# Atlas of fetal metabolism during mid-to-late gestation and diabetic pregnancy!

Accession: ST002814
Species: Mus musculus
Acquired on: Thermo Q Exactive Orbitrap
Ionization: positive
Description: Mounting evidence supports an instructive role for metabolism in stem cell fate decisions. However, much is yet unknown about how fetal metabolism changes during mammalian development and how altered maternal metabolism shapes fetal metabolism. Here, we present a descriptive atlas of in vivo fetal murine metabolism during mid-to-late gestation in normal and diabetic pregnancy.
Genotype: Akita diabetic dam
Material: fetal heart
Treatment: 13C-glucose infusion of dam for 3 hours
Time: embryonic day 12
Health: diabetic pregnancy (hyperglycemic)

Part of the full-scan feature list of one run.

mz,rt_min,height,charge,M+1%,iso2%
335.095,7.23,5.9e4,-,-,-
71.073,7.23,5.6e4,-,-,-
472.135,7.23,4.8e4,-,-,-
196.061,7.23,3.8e4,-,-,-
258.217,7.28,2.0e5,-,-,-
398.033,7.28,1.7e5,-,-,-
245.081,7.28,1.5e5,-,-,-
258.084,7.28,1.5e5,-,-,-
258.075,7.28,1.3e5,-,-,-
86.061,7.28,9.8e4,-,-,-
90.033,7.28,9.4e4,-,-,-
452.179,7.28,8.7e4,-,-,-
328.187,7.28,6.9e4,-,-,-
449.169,7.28,3.4e4,-,-,-
773.078,7.33,2.2e5,-,-,-
315.149,7.33,2.0e5,-,-,-
523.048,7.33,1.8e5,-,-,-
257.080,7.33,8.8e4,-,-,-
284.080,7.33,7.5e4,-,-,-
312.138,7.33,7.3e4,-,-,-
165.139,7.33,6.6e4,-,-,-
192.160,7.33,6.4e4,-,-,-
131.082,7.33,6.3e4,-,-,-
135.067,7.33,6.2e4,-,-,-
648.062,7.33,6.0e4,-,-,-
198.124,7.33,4.6e4,-,-,-
170.058,7.38,1.9e5,-,-,-
468.109,7.38,1.3e5,-,-,-
72.056,7.38,1.2e5,-,-,-
90.047,7.38,1.1e5,-,-,-
87.079,7.38,1.0e5,-,-,-
965.158,7.38,9.1e4,-,-,-
593.123,7.38,8.0e4,-,-,-
876.107,7.38,7.9e4,-,-,-
270.119,7.38,7.4e4,-,-,-
91.053,7.38,7.1e4,-,-,-
405.209,7.38,6.9e4,-,-,-
340.084,7.38,6.2e4,-,-,-
705.224,7.38,5.6e4,-,-,-
90.068,7.38,5.2e4,-,-,-
230.096,7.38,4.5e4,-,-,-
232.082,7.38,4.3e4,-,-,-
90.044,7.38,4.2e4,-,-,-
126.060,7.43,2.0e5,-,-,-
148.043,7.43,9.7e4,-,-,-
751.095,7.43,8.7e4,-,-,-
718.136,7.43,6.7e4,-,-,-
147.028,7.49,2.6e5,-,-,-
127.022,7.49,2.6e5,-,-,-
167.049,7.49,2.4e5,-,-,-
84.045,7.49,2.0e5,-,-,-
145.045,7.49,1.5e5,-,-,-
393.078,7.49,1.4e5,-,-,-
518.093,7.49,1.2e5,-,-,-
110.008,7.49,7.9e4,-,-,-
90.066,7.49,5.6e4,-,-,-
626.081,7.54,2.5e5,1,18,25
126.027,7.54,2.2e5,1,11,100
125.984,7.54,1.7e5,-,-,-
735.101,7.54,1.7e5,1,32,40
127.020,7.54,1.4e5,-,-,-
126.012,7.54,1.0e5,-,-,-
860.116,7.54,9.6e4,-,-,-
126.032,7.54,8.3e4,-,-,-
272.091,7.54,7.9e4,-,-,-
144.052,7.54,7.2e4,-,-,-
503.062,7.54,6.9e4,-,-,-
217.130,7.54,6.8e4,-,-,-
189.124,7.54,5.9e4,-,-,-
252.034,7.54,5.0e4,-,-,-
290.269,7.54,3.6e4,-,-,-
610.086,7.59,2.6e5,1,18,-
126.039,7.59,2.6e5,-,-,-
147.064,7.59,2.0e5,-,-,-
147.101,7.59,1.9e5,-,-,-
125.986,7.59,1.6e5,-,-,-
92.017,7.59,1.5e5,-,-,-
147.091,7.59,1.3e5,-,-,-
126.003,7.59,1.2e5,-,-,-
360.057,7.59,1.1e5,-,-,-
130.033,7.59,1.0e5,-,-,-
237.038,7.59,8.6e4,-,-,-
130.089,7.59,7.2e4,-,-,-
487.067,7.59,6.6e4,-,-,-
278.100,7.59,6.1e4,-,-,-
725.197,7.59,5.4e4,-,-,-
469.075,7.59,5.3e4,-,-,-
130.011,7.59,5.2e4,-,-,-
90.079,7.59,4.9e4,-,-,-
985.128,7.59,4.7e4,-,-,-
111.027,7.59,4.5e4,-,-,-
131.047,7.59,4.4e4,-,-,-
645.099,7.59,4.3e4,-,-,-
208.118,7.59,4.1e4,-,-,-
789.131,7.64,2.3e5,1,31,-
101.072,7.64,2.1e5,-,-,-
559.159,7.64,2.0e5,1,23,-
272.080,7.64,1.9e5,1,21,16
278.125,7.64,1.9e5,1,21,-
321.115,7.64,1.4e5,-,-,-
522.122,7.64,1.2e5,-,-,-
136.062,7.64,9.7e4,-,-,-
212.084,7.64,8.9e4,-,-,-
351.081,7.64,7.5e4,-,-,-
367.150,7.64,6.3e4,-,-,-
647.135,7.64,6.3e4,-,-,-
110.040,7.64,5.9e4,-,-,-
85.048,7.64,4.8e4,-,-,-
723.114,7.64,4.8e4,-,-,-
508.105,7.64,4.0e4,-,-,-
109.997,7.64,3.9e4,-,-,-
494.140,7.64,3.8e4,-,-,-
75.032,7.64,3.6e4,-,-,-
161.093,7.64,3.0e4,-,-,-
147.089,7.69,1.9e5,-,-,-
73.790,7.69,1.4e5,-,-,-
171.077,7.69,1.1e5,-,-,-
130.066,7.69,1.1e5,-,-,-
914.146,7.69,9.0e4,-,-,-
146.935,7.69,7.0e4,-,-,-
542.069,7.69,6.4e4,-,-,-
426.048,7.69,5.6e4,-,-,-
598.100,7.69,5.5e4,-,-,-
594.091,7.69,5.2e4,-,-,-
110.029,7.69,5.1e4,-,-,-
130.035,7.69,5.1e4,-,-,-
757.082,7.69,4.1e4,-,-,-
87.056,7.69,3.6e4,-,-,-
173.092,7.69,3.3e4,-,-,-
353.088,7.69,3.3e4,-,-,-
192.160,7.69,3.3e4,-,-,-
149.023,7.75,2.2e5,-,-,-
123.056,7.75,1.7e5,-,-,-
157.074,7.75,9.7e4,-,-,-
156.098,7.75,7.3e4,-,-,-
156.129,7.75,4.8e4,-,-,-
116.035,7.75,4.7e4,-,-,-
382.039,7.75,3.4e4,-,-,-
360.171,7.75,3.2e4,-,-,-
273.019,7.75,2.8e4,-,-,-
219.040,7.75,2.6e4,-,-,-
219.047,7.75,2.4e4,-,-,-
111.075,7.75,2.1e4,-,-,-
473.120,7.80,2.3e5,1,14,-
169.058,7.80,8.9e4,-,-,-
323.145,7.80,5.3e4,-,-,-
268.103,7.80,4.4e4,-,-,-
344.149,7.80,4.1e4,-,-,-
167.034,7.80,3.8e4,-,-,-
164.067,7.80,3.5e4,-,-,-
212.116,7.80,3.5e4,-,-,-
726.200,7.80,2.7e4,-,-,-
361.183,7.85,1.2e5,-,-,-
220.082,7.85,1.0e5,-,-,-
413.090,7.85,1.0e5,1,28,-
155.043,7.85,9.6e4,-,-,-
266.124,7.85,5.9e4,-,-,-
397.095,7.85,5.9e4,-,-,-
419.110,7.85,4.0e4,-,-,-
550.162,7.85,3.7e4,-,-,-
434.144,7.85,3.2e4,-,-,-
233.113,7.85,3.0e4,-,-,-
160.097,7.85,2.7e4,-,-,-
219.098,7.90,1.5e5,-,-,-
301.143,7.90,9.5e4,1,29,-
201.054,7.90,8.7e4,-,-,-
295.114,7.90,7.3e4,-,-,-
245.113,7.90,6.3e4,-,-,-
87.045,7.90,4.4e4,-,-,-
420.129,7.90,3.6e4,-,-,-
257.154,7.90,3.3e4,-,-,-
124.097,7.90,2.0e4,-,-,-
315.159,7.96,1.7e5,-,-,-
270.064,7.96,1.5e5,-,-,-
310.057,7.96,1.3e5,-,-,-
273.075,7.96,1.2e5,-,-,-
212.060,7.96,8.8e4,-,-,-
156.056,7.96,8.2e4,-,-,-
265.024,7.96,8.0e4,-,-,-
168.033,7.96,6.0e4,-,-,-
98.983,7.96,5.5e4,-,-,-
531.137,7.96,5.5e4,-,-,-
233.077,7.96,5.5e4,-,-,-
238.093,7.96,3.8e4,-,-,-
313.176,7.96,3.4e4,-,-,-
318.130,7.96,3.4e4,-,-,-
360.151,8.01,1.7e5,-,-,-
436.132,8.01,1.6e5,-,-,-
293.092,8.01,1.5e5,-,-,-
441.149,8.01,1.4e5,1,20,-
309.088,8.01,1.2e5,-,-,-
203.114,8.01,1.1e5,-,-,-
212.064,8.01,8.4e4,-,-,-
438.138,8.01,7.2e4,-,-,-
361.155,8.01,7.0e4,-,-,-
393.118,8.01,6.8e4,-,-,-
175.109,8.01,6.8e4,-,-,-
296.091,8.01,6.2e4,-,-,-
316.077,8.01,5.4e4,-,-,-
150.047,8.01,4.8e4,-,-,-
503.131,8.01,3.2e4,-,-,-
359.148,8.06,2.4e5,-,-,-
148.040,8.06,2.3e5,-,-,-
175.072,8.06,2.3e5,-,-,-
148.108,8.06,1.9e5,-,-,-
125.000,8.06,1.8e5,-,-,-
437.135,8.06,1.5e5,-,-,-
148.014,8.06,1.3e5,-,-,-
202.071,8.06,1.2e5,-,-,-
499.144,8.06,1.1e5,-,-,-
144.982,8.06,8.8e4,-,-,-
305.102,8.06,7.6e4,-,-,-
474.151,8.06,6.6e4,-,-,-
149.044,8.06,5.5e4,-,-,-
86.096,8.06,5.1e4,-,-,-
276.084,8.06,5.0e4,-,-,-
164.092,8.06,4.4e4,-,-,-
109.060,8.06,4.3e4,-,-,-
150.116,8.06,4.2e4,-,-,-
764.231,8.06,4.0e4,-,-,-
252.108,8.06,3.9e4,-,-,-
491.157,8.06,3.9e4,-,-,-
131.034,8.06,3.2e4,-,-,-
256.264,8.06,3.0e4,-,-,-
477.162,8.11,2.4e5,-,-,-
493.123,8.11,2.4e5,1,25,-
148.054,8.11,2.0e5,-,-,-
98.984,8.11,1.9e5,-,-,-
351.110,8.11,1.4e5,-,-,-
88.113,8.11,1.1e5,-,-,-
148.052,8.11,1.1e5,-,-,-
578.227,8.11,8.9e4,-,-,-
148.035,8.11,7.5e4,-,-,-
654.206,8.11,7.1e4,-,-,-
103.059,8.11,7.0e4,-,-,-
331.070,8.11,6.8e4,-,-,-
71.073,8.11,6.7e4,-,-,-
148.048,8.11,6.5e4,-,-,-
148.070,8.11,6.3e4,-,-,-
331.126,8.11,5.0e4,-,-,-
299.306,8.11,3.8e4,-,-,-
298.097,8.11,3.8e4,-,-,-
422.205,8.11,3.2e4,-,-,-
125.000,8.16,2.4e5,-,-,-
339.143,8.16,1.7e5,-,-,-
550.206,8.16,1.2e5,-,-,-
339.108,8.16,1.2e5,-,-,-
799.243,8.16,1.0e5,1,51,-
263.055,8.16,9.7e4,-,-,-
246.080,8.16,6.8e4,-,-,-
91.784,8.16,5.9e4,-,-,-
425.044,8.16,4.4e4,-,-,-
205.086,8.16,3.8e4,-,-,-
104.107,8.16,3.7e4,-,-,-
111.056,8.16,3.4e4,-,-,-
161.128,8.16,3.0e4,-,-,-
184.036,8.21,1.9e5,-,-,-
136.052,8.21,1.8e5,-,-,-
184.137,8.21,1.8e5,-,-,-
582.212,8.21,1.6e5,-,-,-
359.169,8.21,1.5e5,-,-,-
164.074,8.21,1.1e5,-,-,-
264.048,8.21,9.2e4,-,-,-
384.115,8.21,8.2e4,-,-,-
148.037,8.21,7.8e4,-,-,-
148.085,8.21,7.7e4,-,-,-
367.069,8.21,7.2e4,-,-,-
421.112,8.21,7.0e4,-,-,-
149.016,8.21,6.5e4,-,-,-
264.055,8.21,6.2e4,-,-,-
150.019,8.21,5.0e4,-,-,-
104.062,8.21,4.5e4,-,-,-
125.071,8.21,3.9e4,-,-,-
159.077,8.26,2.7e5,-,-,-
297.589,8.26,2.2e5,-,-,-
325.120,8.26,1.3e5,-,-,-
183.875,8.26,1.2e5,-,-,-
186.161,8.26,5.8e4,-,-,-
198.085,8.26,5.4e4,-,-,-
417.143,8.26,5.2e4,-,-,-
402.155,8.26,4.0e4,-,-,-
222.029,8.32,2.6e5,-,-,-
137.055,8.32,2.2e5,-,-,-
158.045,8.32,2.1e5,-,-,-
184.057,8.32,1.8e5,-,-,-
381.104,8.32,1.2e5,-,-,-
336.141,8.32,1.1e5,-,-,-
263.050,8.32,9.1e4,-,-,-
285.119,8.32,6.6e4,-,-,-
284.033,8.32,6.6e4,-,-,-
213.094,8.32,6.2e4,-,-,-
274.104,8.32,6.0e4,-,-,-
88.040,8.38,1.2e5,-,-,-
144.066,8.38,1.2e5,-,-,-
339.093,8.38,1.1e5,-,-,-
170.042,8.38,1.1e5,-,-,-
198.037,8.38,9.8e4,-,-,-
358.122,8.38,8.3e4,-,-,-
134.027,8.38,4.8e4,-,-,-
280.264,8.38,4.6e4,-,-,-
249.054,8.38,4.4e4,-,-,-
490.177,8.38,4.0e4,-,-,-
134.004,8.38,3.8e4,-,-,-
116.035,8.42,1.2e5,-,-,-
238.092,8.42,1.0e5,-,-,-
156.027,8.42,1.0e5,-,-,-
340.028,8.42,9.2e4,-,-,-
378.070,8.42,8.3e4,-,-,-
428.179,8.42,7.4e4,-,-,-
245.061,8.42,7.2e4,-,-,-
271.104,8.42,5.2e4,-,-,-
212.104,8.42,4.6e4,-,-,-
117.038,8.42,3.7e4,-,-,-
381.080,8.42,3.6e4,-,-,-
373.164,8.42,3.5e4,-,-,-
221.113,8.42,2.9e4,-,-,-
333.169,8.42,2.7e4,-,-,-
187.019,8.42,2.6e4,-,-,-
157.030,8.42,2.3e4,-,-,-
74.024,8.42,2.2e4,-,-,-
323.102,8.42,1.8e4,-,-,-
365.106,8.48,1.4e5,-,-,-
560.080,8.48,1.3e5,1,20,-
306.059,8.48,1.1e5,1,35,-
511.097,8.48,8.5e4,-,-,-
356.087,8.48,6.6e4,-,-,-
302.064,8.48,5.1e4,-,-,-
178.009,8.48,5.1e4,-,-,-
134.081,8.48,3.4e4,-,-,-
456.201,8.48,3.0e4,-,-,-
156.084,8.48,2.9e4,-,-,-
138.058,8.48,2.3e4,-,-,-
226.038,8.48,2.0e4,-,-,-
195.003,8.53,1.9e5,-,-,-
316.134,8.53,1.2e5,1,22,21
282.119,8.53,1.1e5,-,-,-
190.048,8.53,9.1e4,-,-,-
176.031,8.53,8.7e4,-,-,-
313.124,8.53,6.9e4,-,-,-
306.076,8.53,6.4e4,-,-,-
476.162,8.53,5.3e4,-,-,-
308.065,8.53,4.4e4,-,-,-
292.103,8.53,3.6e4,-,-,-
255.009,8.53,3.1e4,-,-,-
304.101,8.53,2.9e4,-,-,-
314.127,8.53,2.8e4,-,-,-
172.072,8.53,2.2e4,-,-,-
315.130,8.53,2.1e4,-,-,-
272.981,8.53,2.1e4,-,-,-
288.065,8.53,1.9e4,-,-,-
112.051,8.53,1.9e4,-,-,-
168.069,8.53,1.5e4,-,-,-
156.024,8.53,1.5e4,-,-,-
453.055,8.53,1.4e4,-,-,-
561.198,8.58,1.7e5,1,38,21
431.073,8.58,1.3e5,1,14,-
257.154,8.58,6.9e4,-,-,-
567.218,8.58,6.5e4,-,-,-
136.097,8.58,5.9e4,-,-,-
188.055,8.58,4.7e4,-,-,-
116.108,8.58,4.5e4,-,-,-
741.127,8.58,3.3e4,-,-,-
343.124,8.58,3.2e4,-,-,-
164.056,8.58,3.2e4,-,-,-
564.208,8.58,3.0e4,-,-,-
146.081,8.58,1.6e4,-,-,-
260.088,8.58,1.2e4,-,-,-
201.160,8.58,9.1e3,-,-,-
205.082,8.64,2.2e5,1,12,-
168.029,8.64,1.2e5,-,-,-
395.110,8.64,8.1e4,-,-,-
210.061,8.64,3.0e4,-,-,-
384.057,8.64,2.9e4,-,-,-
347.025,8.64,2.7e4,-,-,-
175.083,8.64,2.6e4,-,-,-
568.138,8.64,2.1e4,-,-,-
280.103,8.64,2.1e4,-,-,-
192.050,8.64,2.0e4,-,-,-
212.068,8.64,1.9e4,-,-,-
791.155,8.64,1.8e4,-,-,-
156.057,8.64,1.6e4,-,-,-
263.088,8.64,1.5e4,-,-,-
202.144,8.64,1.4e4,-,-,-
191.111,8.64,1.1e4,-,-,-
89.072,8.64,1.1e4,-,-,-
325.113,8.64,1.1e4,-,-,-
158.097,8.64,1.1e4,-,-,-
422.225,8.64,1.0e4,-,-,-
169.134,8.64,9.6e3,-,-,-
325.043,8.69,2.3e5,1,17,-
423.079,8.69,1.9e5,-,-,-
234.025,8.69,1.7e5,-,-,-
630.072,8.69,1.7e5,1,27,12
819.126,8.69,1.2e5,1,34,-
614.110,8.69,1.0e5,1,22,-
639.074,8.69,9.9e4,-,-,-
216.015,8.69,6.6e4,-,-,-
342.070,8.69,5.7e4,-,-,-
215.095,8.69,5.6e4,-,-,-
613.106,8.69,4.1e4,-,-,-
